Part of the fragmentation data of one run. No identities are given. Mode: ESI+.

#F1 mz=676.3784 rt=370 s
60.0812 3
86.0964 32
104.1068 4
124.9996 6
146.9813 6
184.0730 100
313.2732 5
493.3120 13
617.3057 6
676.3731 3

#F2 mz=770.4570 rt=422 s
57.0703 3
72.0810 2
81.0699 2
86.0964 41
95.0852 2
104.1070 3
146.9815 12
184.0730 100
193.8707 2
587.3895 12

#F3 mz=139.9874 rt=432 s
56.9652 5
57.9352 16
67.9351 2
72.9373 3
74.0966 8
90.9475 2
98.9611 8
113.9634 2
116.9717 100
139.9876 4

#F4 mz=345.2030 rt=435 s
86.0287 2
86.0963 4
173.0067 2
229.0744 12
336.7311 2
345.2031 100

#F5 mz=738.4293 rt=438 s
86.0963 37
104.1071 3
124.9999 3
184.0731 100
185.0769 20
261.1084 3
403.4023 3
507.9467 3
555.3682 22
679.3596 9

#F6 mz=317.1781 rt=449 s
56.9652 4
91.0544 2
131.0849 2
132.9644 2
138.0349 2
275.8481 2
317.1779 100

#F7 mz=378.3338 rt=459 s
51.3475 2
52.4781 2
68.1227 2
146.7743 2
280.9446 3
358.6418 3
378.3337 100

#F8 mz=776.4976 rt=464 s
79.0543 2
86.0964 10
93.0697 2
95.0853 2
124.9998 5
184.0730 100
185.0758 2
294.3152 2
385.2728 12
392.2925 2

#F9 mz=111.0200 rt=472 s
55.0546 2
69.0701 7
70.9420 2
77.9988 3
78.9988 3
87.0040 15
88.0042 100
89.0019 24
97.0094 40
98.0071 9

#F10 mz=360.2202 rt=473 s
56.9651 2
81.0700 3
95.0851 2
245.2281 2
279.0542 2
319.1939 100
320.1973 8
337.2043 75
338.2078 11
360.2236 2

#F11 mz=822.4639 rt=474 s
62.9820 4
86.0964 27
88.9972 25
124.9996 7
162.9070 9
184.0730 83
185.0764 4
327.2263 100
328.2300 10
430.1763 12

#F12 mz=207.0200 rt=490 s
115.9639 100
116.9714 3
133.9744 27
142.9749 2
156.9901 4
165.1135 3
165.9908 7
184.0012 14

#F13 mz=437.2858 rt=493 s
173.0109 14
174.9896 15
175.0047 12
177.0048 12
189.0050 27
314.1688 11
331.1765 29
332.1808 15
333.1734 35
437.2871 100

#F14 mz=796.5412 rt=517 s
83.0855 2
86.0964 15
93.0695 2
104.1070 2
105.0703 3
124.9997 4
184.0731 100
185.0758 2
226.0446 2
264.2680 15

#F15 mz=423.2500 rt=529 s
145.0157 29
158.9951 32
173.0102 68
174.9898 100
177.0054 37
189.0052 85
203.0205 40
341.1976 69
359.2085 99
377.2191 35

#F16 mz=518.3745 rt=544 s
57.0703 4
249.0668 10
305.1280 31
306.1330 3
361.1919 100
362.1957 13
417.2541 52
418.2568 4
473.3159 38
474.3232 4

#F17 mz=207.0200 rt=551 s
115.9638 100
116.0529 2
116.9717 4
133.9744 24
148.0868 5
156.9905 5
165.1126 9
165.9909 9
166.0973 2
184.0012 14

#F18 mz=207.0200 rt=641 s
69.1026 2
87.1031 2
115.9638 100
116.9717 2
133.9745 24
165.9907 7
184.0011 10

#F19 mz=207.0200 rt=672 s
58.0655 3
115.9639 100
116.9724 5
122.9243 2
133.9743 21
152.0706 2
156.9903 3
165.1140 2
165.9907 6
184.0012 11

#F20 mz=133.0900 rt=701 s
59.9305 6
62.9295 7
64.9275 96
78.0933 5
89.0019 40
89.0596 62
98.0073 8
117.9597 7
118.9669 7
123.9641 100

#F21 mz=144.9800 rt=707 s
62.9293 19
103.9554 19
121.9659 100
122.9695 1
131.9614 1
144.9818 4

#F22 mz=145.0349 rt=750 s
55.9348 6
62.9294 13
84.9598 16
90.9476 7
97.0073 7
103.9556 10
118.9669 8
121.9659 76
122.0190 100
126.9550 7

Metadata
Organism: Mus musculus
MS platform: Q Exactive
Study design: Mice received a single intraperitoneal dose of ampicillin, vancomycin or PBS control, and organs were sampled 1 or 6 days later. This dataset holds non-gut and urogenital organ samples, analysed by untargeted LC-MS/MS to see how antibiotics change the metabolome across the body.
Preparation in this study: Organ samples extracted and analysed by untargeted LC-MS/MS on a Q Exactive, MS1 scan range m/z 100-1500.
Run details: material: heart; sex: female
Title: ABX 3D Mouse Plates 22-28
